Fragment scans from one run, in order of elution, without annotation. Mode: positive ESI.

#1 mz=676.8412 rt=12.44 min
-----
158.9633 <32>
195.1059 <15>
226.9527 <58>
227.9552 <19>
294.9417 <16>
336.9273 <100>
338.9315 <17>
362.9295 <17>
401.9424 <19>
404.9187 <25>
430.9148 <22>
447.9205 <24>
472.8975 <53>
537.9153 <16>
-----

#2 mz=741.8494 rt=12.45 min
-----
158.9634 <24>
200.9548 <26>
226.9506 <64>
265.9641 <45>
296.9397 <15>
333.9437 <18>
336.9293 <100>
362.9295 <26>
363.9276 <18>
394.8941 <15>
401.9311 <15>
404.9116 <18>
540.8847 <20>
624.8458 <16>
-----

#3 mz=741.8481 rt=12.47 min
-----
158.9635 <27>
200.9496 <37>
226.9518 <100>
228.9680 <18>
265.9618 <95>
294.9410 <18>
336.9275 <30>
362.9297 <39>
401.9386 <27>
404.9172 <31>
430.9151 <21>
472.9066 <19>
566.9024 <22>
598.8675 <19>
-----

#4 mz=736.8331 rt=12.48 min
-----
158.9627 <24>
226.9526 <100>
227.9555 <15>
265.9713 <10>
286.1043 <9>
294.9430 <10>
362.9264 <34>
404.9273 <11>
430.9158 <46>
431.9219 <14>
498.8989 <18>
498.9329 <14>
566.8810 <21>
702.8761 <29>
-----

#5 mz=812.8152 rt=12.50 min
-----
150.1271 <100>
151.1316 <28>
152.1337 <21>
226.9530 <66>
249.1512 <20>
430.9157 <36>
473.9041 <21>
474.9513 <31>
498.8892 <32>
537.9243 <26>
540.8846 <34>
608.8884 <30>
673.8723 <36>
781.0673 <22>
-----

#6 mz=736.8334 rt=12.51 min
-----
158.9628 <24>
181.0843 <14>
226.9477 <100>
227.9551 <23>
362.9250 <58>
397.0753 <16>
430.9105 <68>
473.9330 <15>
474.9411 <15>
498.9072 <23>
566.8800 <27>
608.8745 <15>
634.8726 <31>
702.8625 <20>
-----

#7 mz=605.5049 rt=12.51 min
-----
129.9898 <17>
158.9609 <27>
200.9512 <100>
226.9496 <48>
250.9285 <19>
256.0934 <19>
265.9597 <42>
277.1432 <19>
307.1837 <21>
336.9318 <26>
369.2088 <22>
401.1943 <20>
472.8980 <20>
472.9456 <20>
-----

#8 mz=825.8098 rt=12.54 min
-----
135.0013 <15>
158.9625 <29>
226.9532 <100>
227.9544 <17>
265.9615 <24>
295.9396 <17>
350.9479 <18>
353.0949 <15>
420.8899 <27>
430.9163 <24>
447.8958 <15>
472.8982 <16>
556.8597 <19>
566.8773 <16>
-----

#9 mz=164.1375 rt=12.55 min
-----
93.0568 <10>
105.0689 <9>
106.0633 <6>
107.0795 <7>
115.0669 <8>
120.0785 <29>
121.0886 <15>
123.0923 <8>
134.0965 <45>
135.1040 <100>
136.1085 <21>
136.1271 <6>
148.1137 <28>
149.1186 <23>
-----

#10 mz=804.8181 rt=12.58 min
-----
158.9645 <42>
202.9467 <17>
226.9524 <100>
228.9636 <20>
336.9515 <18>
362.9238 <51>
430.9159 <75>
430.9699 <19>
464.9170 <17>
493.7491 <16>
530.8649 <17>
566.8882 <61>
634.8743 <32>
702.8450 <52>
-----

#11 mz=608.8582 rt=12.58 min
-----
129.9872 <26>
130.9937 <9>
200.8852 <11>
200.9526 <100>
201.9549 <14>
226.9516 <38>
227.9559 <9>
230.9312 <11>
265.9662 <18>
270.9747 <13>
298.9211 <12>
336.9258 <25>
405.9118 <11>
606.5270 <15>
-----

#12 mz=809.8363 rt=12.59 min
-----
150.1301 <100>
158.9615 <31>
200.9529 <19>
226.9549 <90>
265.9574 <24>
294.9352 <30>
362.9258 <71>
401.9340 <36>
430.9065 <22>
432.9120 <18>
469.9251 <34>
472.9016 <21>
566.8810 <18>
770.8480 <18>
-----

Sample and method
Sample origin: Acropora yongei
MS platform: maXis
Study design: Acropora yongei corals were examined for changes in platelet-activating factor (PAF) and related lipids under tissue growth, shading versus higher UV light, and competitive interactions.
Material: coral tissue extract
Method: C18 UPLC, positive ESI, maXis Q-TOF
Extract: 70% methanol
Data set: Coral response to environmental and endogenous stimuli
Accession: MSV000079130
